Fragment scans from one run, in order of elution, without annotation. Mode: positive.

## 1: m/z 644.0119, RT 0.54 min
"m/z","abundance"
"168.0355","5"
"196.9477","8"
"238.9155","6"
"258.9269","8"
"309.9346","6"
"352.4175","7"
"376.8507","7"
"379.9595","7"
"391.9501","7"
"403.3880","10"
"414.9650","12"
"417.2226","14"
"423.8691","11"
"464.1702","8"
"476.2491","8"
"495.9035","7"
"496.9898","6"
"506.8976","10"
"508.0033","10"
"517.8221","7"
"576.9862","6"
"583.9801","10"
"622.0237","12"
"644.0088","100"

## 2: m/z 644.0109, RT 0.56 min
"m/z","abundance"
"168.9688","11"
"242.9844","8"
"266.8821","15"
"307.9822","8"
"320.9722","7"
"364.8968","9"
"366.8571","7"
"375.8177","8"
"378.9749","9"
"390.0216","8"
"398.9274","11"
"400.0039","8"
"438.8511","8"
"439.7987","12"
"440.8231","8"
"448.9048","5"
"475.5244","10"
"490.9286","9"
"492.0064","12"
"492.6884","8"
"497.0430","5"
"541.5161","6"
"550.9430","6"
"636.9937","5"
"644.0115","100"

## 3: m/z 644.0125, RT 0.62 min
"m/z","abundance"
"240.0470","5"
"261.0318","5"
"296.8644","5"
"325.9863","4"
"337.2024","5"
"344.8095","7"
"373.3073","4"
"374.8360","3"
"380.9378","7"
"404.8633","5"
"407.8849","5"
"413.0415","7"
"437.9402","4"
"448.7859","5"
"482.0390","4"
"520.8587","6"
"522.3779","7"
"548.7623","5"
"644.0121","100"

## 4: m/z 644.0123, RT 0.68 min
"m/z","abundance"
"167.0131","16"
"194.9360","7"
"231.9801","12"
"236.9218","8"
"240.9428","16"
"270.8680","10"
"311.9969","8"
"330.9166","7"
"345.9958","13"
"372.9101","7"
"423.0054","7"
"433.1049","8"
"437.4971","12"
"458.9702","12"
"514.7648","7"
"517.9879","18"
"534.9791","8"
"587.3807","7"
"600.0566","7"
"602.0279","15"
"631.0207","8"
"634.8568","8"
"644.0093","100"

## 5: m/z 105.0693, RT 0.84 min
"m/z","abundance"
"79.0529","19"
"93.0183","11"
"105.0709","100"

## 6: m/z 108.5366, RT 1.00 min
"m/z","abundance"
"86.0061","100"
"87.0050","92"
"97.0259","73"
"104.0188","45"
"106.0321","47"

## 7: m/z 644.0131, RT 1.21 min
"m/z","abundance"
"175.8897","6"
"186.9988","8"
"205.9335","8"
"215.0034","9"
"281.0013","7"
"288.9416","8"
"292.9883","6"
"303.9563","5"
"307.9984","6"
"322.8770","10"
"328.9738","7"
"364.8551","8"
"384.8322","7"
"390.8204","4"
"390.9196","7"
"454.7412","6"
"483.8715","3"
"491.9073","5"
"549.0292","8"
"580.7297","8"
"602.7280","4"
"611.7231","4"
"644.0091","100"

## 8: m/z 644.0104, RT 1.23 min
"m/z","abundance"
"99.9959","4"
"115.0361","3"
"148.9741","4"
"242.9340","5"
"244.9199","4"
"250.8781","3"
"252.1144","5"
"258.9612","4"
"272.9929","4"
"286.8925","3"
"310.8409","6"
"320.9066","4"
"324.9583","3"
"347.9492","4"
"349.9722","4"
"386.8639","3"
"386.9293","5"
"432.0041","5"
"432.9868","4"
"438.9379","5"
"449.8837","3"
"451.9101","9"
"451.9482","6"
"455.0273","6"
"458.9112","4"
"460.1375","4"
"485.3744","9"
"502.8818","4"
"520.9141","4"
"529.7459","4"
"558.0007","5"
"602.0217","15"
"620.5791","7"
"631.0163","7"
"641.4977","5"
"644.0103","100"

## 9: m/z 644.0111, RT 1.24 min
"m/z","abundance"
"167.0226","5"
"250.8589","3"
"262.9882","4"
"270.0865","9"
"270.9420","7"
"282.9142","7"
"288.9360","10"
"291.9049","6"
"303.6751","7"
"304.2894","4"
"305.2165","5"
"306.9014","6"
"309.0489","9"
"311.7324","5"
"334.9566","5"
"350.8704","5"
"364.8372","7"
"364.9549","6"
"371.8705","6"
"396.8783","6"
"409.0020","4"
"430.9333","7"
"445.0053","6"
"449.1047","5"
"449.8315","7"
"489.1476","5"
"500.1151","5"
"512.8277","6"
"571.2523","4"
"584.3323","5"
"622.0132","5"
"644.0109","100"

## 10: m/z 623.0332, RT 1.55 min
"m/z","abundance"
"125.9916","12"
"185.9506","11"
"212.9174","14"
"227.9270","13"
"243.9424","32"
"244.9266","12"
"245.9365","50"
"246.9216","25"
"247.9326","38"
"248.9176","15"
"266.9298","11"
"267.9448","12"
"269.9378","13"
"274.9336","12"
"285.9533","16"
"287.9469","29"
"288.9339","10"
"289.9438","14"
"290.9295","13"
"309.9548","10"
"311.9469","12"
"329.9590","12"
"331.9548","31"
"333.9527","13"
"349.9647","13"
"351.9609","27"
"393.9699","47"
"411.9813","13"
"413.9794","36"
"415.9734","27"
"455.9896","29"
"475.9934","35"
"477.9873","39"
"540.0057","73"
"558.0148","34"
"623.0338","100"

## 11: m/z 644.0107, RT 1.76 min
"m/z","abundance"
"196.8674","13"
"208.9250","11"
"263.9970","8"
"286.7766","5"
"298.9410","6"
"304.0242","7"
"320.9626","10"
"343.9387","6"
"363.2397","8"
"372.9849","8"
"409.9708","6"
"429.2522","7"
"447.0043","7"
"454.9842","6"
"470.8152","7"
"486.7085","6"
"486.8481","5"
"492.9446","8"
"542.8398","6"
"555.7224","6"
"563.0052","6"
"622.0129","8"
"644.0098","100"

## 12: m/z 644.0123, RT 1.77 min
"m/z","abundance"
"177.0692","3"
"209.1276","3"
"259.1159","6"
"277.9070","4"
"284.8863","3"
"294.8141","4"
"315.9543","4"
"320.9287","4"
"334.8579","3"
"360.0006","3"
"364.9770","4"
"366.9617","4"
"374.9247","3"
"390.9274","5"
"391.0157","3"
"404.9132","4"
"419.0748","3"
"440.0820","6"
"463.8877","4"
"478.8581","3"
"487.3783","5"
"488.7523","5"
"504.4653","7"
"507.2787","3"
"508.6998","5"
"508.9473","3"
"516.9108","5"
"529.8038","4"
"531.4902","4"
"569.9091","4"
"570.5214","5"
"595.0198","4"
"602.0212","7"
"604.0409","3"
"617.9566","6"
"644.0121","100"

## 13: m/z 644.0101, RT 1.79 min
"m/z","abundance"
"192.8769","6"
"196.9416","8"
"205.0743","10"
"210.8906","11"
"256.8172","8"
"276.9393","7"
"298.9238","8"
"326.9700","7"
"327.9299","7"
"334.8676","13"
"361.0201","13"
"366.9936","12"
"391.9656","7"
"396.8965","4"
"396.9244","10"
"412.9545","6"
"413.1441","6"
"420.9032","6"
"422.9960","13"
"426.4770","10"
"428.8170","8"
"458.8020","4"
"461.7996","8"
"463.9320","10"
"468.7819","5"
"501.4107","9"
"503.0737","14"
"514.8268","14"
"532.7694","7"
"564.8988","8"
"595.7282","6"
"622.0289","5"
"625.8114","8"
"640.9654","5"
"644.0150","100"

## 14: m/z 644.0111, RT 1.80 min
"m/z","abundance"
"167.0365","4"
"185.0205","4"
"210.9144","4"
"210.9934","11"
"221.8975","5"
"238.8947","4"
"240.7857","3"
"246.0018","8"
"248.9725","5"
"292.8982","4"
"295.9367","4"
"296.9047","2"
"314.7401","5"
"323.0585","8"
"373.9644","4"
"431.4099","4"
"443.0040","4"
"446.8183","4"
"470.8780","6"
"472.9578","4"
"480.8177","6"
"486.9352","5"
"496.8144","4"
"537.8870","4"
"538.5477","5"
"563.4991","5"
"579.8387","6"
"582.0220","8"
"601.0361","3"
"637.9746","3"
"644.0081","100"

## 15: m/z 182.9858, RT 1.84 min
"m/z","abundance"
"86.0954","13"
"91.9496","14"
"100.9399","26"
"108.9612","11"
"113.9602","13"
"125.9626","11"
"126.9739","12"
"140.0375","9"
"141.9590","12"
"143.9980","13"
"147.9726","11"
"148.9851","9"
"155.1182","17"
"155.9794","14"
"159.9697","100"
"160.9783","9"
"161.0289","17"
"161.9725","10"
"162.0896","9"
"165.0841","11"
"165.1051","13"
"174.9744","12"
"179.9134","12"

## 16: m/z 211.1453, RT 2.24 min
"m/z","abundance"
"84.9513","7"
"125.9986","6"
"135.1024","11"
"143.9983","8"
"145.0141","9"
"154.0594","15"
"184.1558","9"
"184.9684","8"
"196.9973","12"
"211.1460","100"

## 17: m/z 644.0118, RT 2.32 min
"m/z","abundance"
"180.0727","15"
"194.9247","7"
"211.9793","8"
"224.8190","7"
"241.1121","13"
"261.9676","12"
"279.8633","7"
"284.0865","17"
"293.0654","9"
"307.9806","10"
"325.1607","12"
"332.1860","8"
"337.9318","8"
"359.8849","14"
"364.1857","8"
"397.1763","9"
"405.9705","5"
"407.9754","5"
"442.8372","7"
"459.0738","8"
"462.9438","8"
"477.9411","9"
"478.7571","9"
"485.0106","6"
"485.3364","5"
"508.7567","8"
"520.7495","7"
"533.4409","10"
"534.7750","6"
"538.1693","9"
"540.9247","8"
"544.8312","7"
"641.5118","8"
"642.3611","10"
"644.0096","100"

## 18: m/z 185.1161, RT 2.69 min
"m/z","abundance"
"100.9891","6"
"125.0623","17"
"127.0914","13"
"128.9832","14"
"136.9629","12"
"137.0058","11"
"142.9580","14"
"145.1000","13"
"162.9717","12"
"163.1153","41"
"164.1187","6"
"180.0189","14"
"181.1249","10"
"185.1149","100"

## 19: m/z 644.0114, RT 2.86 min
"m/z","abundance"
"115.0399","8"
"180.9007","10"
"217.1176","6"
"244.9202","8"
"246.9165","15"
"260.7963","6"
"272.9575","7"
"277.8690","8"
"300.8158","9"
"300.9044","7"
"332.9771","9"
"334.9229","8"
"345.1528","10"
"352.9484","8"
"360.9221","9"
"366.8700","10"
"380.8260","8"
"383.0587","11"
"386.9544","7"
"404.9455","7"
"412.9649","8"
"433.9753","10"
"436.8052","10"
"446.9880","7"
"453.2936","8"
"457.9713","10"
"459.0816","6"
"520.7547","10"
"524.0151","8"
"531.8701","8"
"546.9852","6"
"552.8788","7"
"574.9501","7"
"579.6909","7"
"604.0342","9"
"644.0122","100"

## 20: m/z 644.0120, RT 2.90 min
"m/z","abundance"
"80.9510","68"
"146.8769","44"
"157.0686","90"
"166.9123","54"
"189.0151","100"
"197.0098","56"
"211.1553","51"
"217.0107","66"
"235.9203","54"
"240.9511","59"
"241.0235","49"
"256.9440","68"
"292.8606","46"
"304.8671","59"
"316.8614","51"
"341.0403","44"
"362.8547","46"
"370.9238","49"
"380.8688","44"
"394.7580","44"
"403.8669","44"
"407.0372","51"
"434.9303","54"
"454.8726","44"
"456.1879","51"
"482.1912","49"
"505.0174","46"
"517.1494","46"
"524.0241","49"
"526.5021","46"
"537.0039","59"
"564.9123","44"
"588.0594","61"
"602.0307","78"
"609.1066","68"
"618.6479","49"

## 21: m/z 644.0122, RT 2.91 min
"m/z","abundance"
"115.0414","12"
"152.0378","14"
"166.8974","10"
"170.9868","15"
"183.9446","9"
"241.9515","15"
"250.8666","11"
"250.9408","9"
"254.8142","21"
"266.0295","13"
"272.1491","9"
"305.2125","15"
"320.8910","8"
"334.9845","10"
"367.0195","11"
"370.9654","18"
"376.9664","9"
"400.0527","11"
"442.8874","11"
"445.9954","15"
"461.0176","10"
"462.0400","15"
"482.8302","17"
"485.3589","8"
"492.0490","9"
"499.0669","11"
"506.6588","8"
"527.0057","8"
"537.1022","9"
"537.5443","21"
"540.0493","8"
"545.0449","9"
"588.8848","8"
"612.5519","16"
"641.5308","9"
"644.0120","100"

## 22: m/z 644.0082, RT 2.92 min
"m/z","abundance"
"126.0231","6"
"246.9240","10"
"264.9366","8"
"267.0137","6"
"278.9218","7"
"286.1528","5"
"306.8458","5"
"330.7834","6"
"334.9130","6"
"344.1978","11"
"348.7780","6"
"371.8973","6"
"372.8734","8"
"374.9209","6"
"384.9445","6"
"390.9690","7"
"420.9032","5"
"430.9513","6"
"442.9709","5"
"448.4608","7"
"448.9941","5"
"458.9689","7"
"460.9218","5"
"475.1067","6"
"482.9692","7"
"493.0139","7"
"524.9808","7"
"531.0431","9"
"539.0734","8"
"546.7447","5"
"553.0256","7"
"554.5314","6"
"586.6663","9"
"589.5143","7"
"630.3657","12"
"644.0117","100"

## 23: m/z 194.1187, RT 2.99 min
"m/z","abundance"
"98.0609","7"
"110.0710","8"
"125.0629","8"
"135.0481","20"
"137.0504","7"
"138.0688","15"
"149.1153","12"
"163.0619","8"
"194.1192","100"

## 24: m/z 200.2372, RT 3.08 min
"m/z","abundance"
"101.9852","6"
"111.0878","5"
"114.0249","5"
"126.0815","6"
"143.9999","7"
"151.9860","3"
"152.9959","5"
"159.9723","8"
"167.0267","5"
"168.8643","3"
"169.0173","7"
"169.0953","6"
"173.0454","7"
"176.0132","6"
"177.9839","7"
"178.0209","4"
"180.1089","9"
"181.0940","5"
"189.0338","6"
"200.2357","100"

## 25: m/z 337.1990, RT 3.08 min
"m/z","abundance"
"82.9456","13"
"98.9811","11"
"117.0874","7"
"124.0460","14"
"129.0988","11"
"138.0514","11"
"139.0708","13"
"149.0269","12"
"150.0622","8"
"156.0772","7"
"163.0097","18"
"166.9052","10"
"179.1393","5"
"180.0178","9"
"191.0235","15"
"213.1126","7"
"222.1000","12"
"238.9819","10"
"246.9357","9"
"256.0669","14"
"261.0212","10"
"265.0296","21"
"277.1420","9"
"293.1752","18"
"297.0685","8"
"303.0988","10"
"307.1682","12"
"322.9909","13"
"330.1172","6"
"337.2023","100"

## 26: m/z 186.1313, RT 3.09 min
"m/z","abundance"
"75.0274","19"
"77.0042","8"
"84.9622","15"
"93.0355","26"
"127.0956","16"
"131.0050","10"
"136.9495","9"
"141.0119","7"
"145.1062","14"
"153.0982","11"
"161.0750","15"
"162.0023","13"
"163.1135","100"
"164.1087","7"
"168.1143","8"
"176.0704","10"
"181.0276","14"
"181.1261","41"
"182.1171","11"
"186.1310","8"

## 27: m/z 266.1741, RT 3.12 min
"m/z","abundance"
"132.9652","13"
"154.9413","11"
"184.0245","8"
"186.9939","9"
"189.2166","12"
"206.1298","12"
"207.1194","5"
"215.0893","11"
"218.9822","9"
"225.0313","9"
"225.0898","9"
"225.9516","6"
"266.1752","100"

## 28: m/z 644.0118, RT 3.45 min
"m/z","abundance"
"89.0621","9"
"133.0885","18"
"145.0458","8"
"146.0930","12"
"155.0142","12"
"212.1326","7"
"231.0866","9"
"272.7980","9"
"272.8746","10"
"284.9110","10"
"310.7517","11"
"325.0818","9"
"344.8874","16"
"351.0274","10"
"355.0766","7"
"364.8051","8"
"403.0405","8"
"411.9236","6"
"428.8696","10"
"437.7915","12"
"454.2341","7"
"458.9835","20"
"465.0546","6"
"465.8140","10"
"474.8792","7"
"479.5006","10"
"503.2878","12"
"507.9080","7"
"522.0057","7"
"526.8333","10"
"554.0095","9"
"564.3508","7"
"565.3897","11"
"589.0503","9"
"634.4377","6"
"644.0075","100"

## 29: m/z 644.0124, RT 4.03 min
"m/z","abundance"
"210.8951","10"
"214.2670","12"
"258.8401","14"
"295.2229","9"
"296.9098","7"
"298.9406","11"
"338.8796","7"
"352.9121","21"
"364.9066","9"
"371.8273","12"
"393.1634","10"
"400.8632","8"
"411.7575","8"
"419.9310","7"
"428.8497","11"
"448.7612","7"
"452.9131","9"
"457.6770","5"
"460.0803","7"
"464.8212","11"
"475.9084","8"
"489.0290","15"
"489.8183","10"
"515.0319","10"
"515.7637","13"
"527.3570","9"
"540.8328","8"
"543.9165","10"
"570.7491","8"
"583.0073","9"
"585.1221","10"
"620.2722","5"
"644.0117","100"

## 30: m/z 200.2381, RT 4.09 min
"m/z","abundance"
"86.0979","6"
"111.1198","15"
"116.0021","6"
"130.9999","8"
"131.9699","11"
"135.9438","5"
"136.0583","13"
"143.1083","9"
"149.0311","8"
"152.9762","4"
"159.0927","5"
"164.9330","4"
"165.0782","5"
"176.0387","5"
"179.0485","5"
"194.0318","6"
"200.2399","100"

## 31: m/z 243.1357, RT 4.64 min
"m/z","abundance"
"97.0541","7"
"133.0665","14"
"151.9748","7"
"181.0965","9"
"184.9863","6"
"213.9726","10"
"243.1381","100"

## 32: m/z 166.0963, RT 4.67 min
"m/z","abundance"
"84.9592","64"
"93.0687","8"
"102.9772","13"
"120.0522","13"
"120.0818","8"
"120.9827","9"
"122.0617","8"
"124.0874","58"
"125.0680","13"
"125.0899","11"
"125.9855","34"
"126.9836","7"
"144.0014","13"
"147.0683","10"
"149.0094","7"
"150.0545","10"
"151.0468","9"
"156.9594","10"
"166.0952","100"

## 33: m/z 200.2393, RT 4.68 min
"m/z","abundance"
"76.9274","9"
"80.9493","8"
"93.0674","5"
"96.9366","8"
"98.0979","7"
"102.9693","8"
"103.0521","7"
"124.0493","10"
"124.0950","6"
"125.0426","8"
"131.9962","6"
"141.1016","11"
"157.0121","9"
"159.0703","7"
"159.0919","10"
"170.0948","13"
"171.0063","11"
"171.1537","8"
"177.9811","18"
"181.0609","13"
"200.2394","100"

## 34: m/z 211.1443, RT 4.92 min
"m/z","abundance"
"86.0984","28"
"138.1259","9"
"149.8615","7"
"152.0257","9"
"154.0574","9"
"154.1002","11"
"164.1123","16"
"168.0822","12"
"182.1249","13"
"183.1493","21"
"187.1532","11"
"193.0092","10"
"193.0807","9"
"197.0262","7"
"206.0304","14"
"211.1425","100"

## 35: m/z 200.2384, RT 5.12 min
"m/z","abundance"
"76.9285","7"
"110.0759","11"
"111.0833","6"
"118.0618","8"
"151.1161","11"
"153.9381","7"
"159.9558","5"
"176.9703","7"
"181.9972","8"
"184.1045","6"
"200.2354","100"

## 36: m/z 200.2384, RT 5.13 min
"m/z","abundance"
"76.9254","9"
"97.9922","5"
"116.0712","6"
"132.9617","3"
"137.9542","10"
"153.9646","7"
"162.0043","17"
"177.0101","10"
"186.0743","7"
"196.0050","8"
"197.0348","6"
"200.2399","100"

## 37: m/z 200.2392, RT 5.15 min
"m/z","abundance"
"82.9436","8"
"84.0794","5"
"97.9947","13"
"109.0750","6"
"113.9629","6"
"124.0075","13"
"126.0877","10"
"149.0149","9"
"154.0859","8"
"156.1059","8"
"158.0701","11"
"164.9856","10"
"166.0171","12"
"173.0641","12"
"200.2392","100"

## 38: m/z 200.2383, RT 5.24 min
"m/z","abundance"
"86.0987","5"
"111.0289","5"
"114.0908","5"
"143.0864","5"
"146.9583","7"
"156.0096","12"
"166.9824","8"
"174.0833","6"
"176.0096","10"
"193.0919","7"
"200.2398","100"

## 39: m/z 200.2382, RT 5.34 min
"m/z","abundance"
"80.9491","16"
"84.0782","7"
"85.1006","14"
"86.0963","6"
"93.0696","14"
"142.0354","5"
"147.0345","11"
"159.0792","14"
"160.0880","12"
"172.1049","13"
"181.0876","7"
"193.0096","16"
"200.2398","100"

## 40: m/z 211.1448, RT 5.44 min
"m/z","abundance"
"86.1003","15"
"98.0580","9"
"108.9150","10"
"114.0933","9"
"138.1279","10"
"144.0075","10"
"150.9430","11"
"150.9692","11"
"154.0630","9"
"155.0737","12"
"165.1379","7"
"166.1009","15"
"168.0736","13"
"183.1346","16"
"185.1073","8"
"188.9400","6"
"200.9932","5"
"211.1463","100"

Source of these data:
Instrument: maXis 4G
Method: direct injection, maXis 4G
Run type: blank
Project: AMG Bloom Attack untreated supernatant
Keywords: bloom, bacteria, cultures
MassIVE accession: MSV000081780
